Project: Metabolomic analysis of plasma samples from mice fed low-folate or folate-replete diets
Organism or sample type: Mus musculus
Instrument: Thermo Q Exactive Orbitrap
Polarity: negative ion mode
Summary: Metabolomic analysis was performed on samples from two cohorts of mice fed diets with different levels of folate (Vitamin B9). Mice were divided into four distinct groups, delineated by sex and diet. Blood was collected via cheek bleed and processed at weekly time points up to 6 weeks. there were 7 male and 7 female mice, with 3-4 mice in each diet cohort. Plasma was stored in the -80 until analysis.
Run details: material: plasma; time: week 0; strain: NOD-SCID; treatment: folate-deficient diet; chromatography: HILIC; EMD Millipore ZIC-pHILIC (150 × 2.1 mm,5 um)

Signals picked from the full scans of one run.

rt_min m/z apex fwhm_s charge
0.76 94.981 3.0e6 7 -
0.76 172.958 6.1e5 23 -
0.92 94.981 3.2e6 10 -
1.00 94.981 3.1e6 12 -
1.16 172.958 6.3e5 21 -
1.24 94.981 3.2e6 10 -
1.30 172.958 6.4e5 17 -
1.34 94.981 3.2e6 18 -
1.53 465.305 1.4e6 9 1
1.55 885.556 5.1e6 13 1
1.55 857.525 1.4e6 10 1
1.55 484.306 1.3e6 10 1
1.55 861.556 6.3e5 16 1
1.56 654.305 2.3e6 9 1
1.56 945.362 8.2e5 12 1
1.56 833.523 5.9e5 13 1
1.58 866.562 3.2e6 16 1
1.58 312.291 1.2e6 10 1
1.60 339.201 7.7e5 16 1
1.60 284.260 5.9e5 16 1
1.62 123.902 8.3e5 55 -
1.64 818.560 1.2e7 23 1
1.64 842.562 3.9e6 18 1
1.64 840.547 7.7e5 17 1
1.64 331.265 7.3e5 14 1
1.64 114.936 6.1e5 330 -
1.64 895.596 6.1e5 17 1
1.64 90.954 5.6e5 18 -
1.66 283.264 3.5e7 17 -
1.66 327.234 2.9e7 14 1
1.66 329.249 3.5e6 15 1
1.66 309.281 2.1e6 15 1
1.66 325.185 2.0e6 13 1
1.66 870.593 1.4e6 23 1
1.66 255.222 8.4e5 17 -
1.66 285.271 6.8e5 13 -
1.66 295.264 6.7e5 10 1
1.66 311.296 5.8e5 15 1
1.68 844.577 2.7e6 20 1
1.68 307.265 2.0e6 16 1
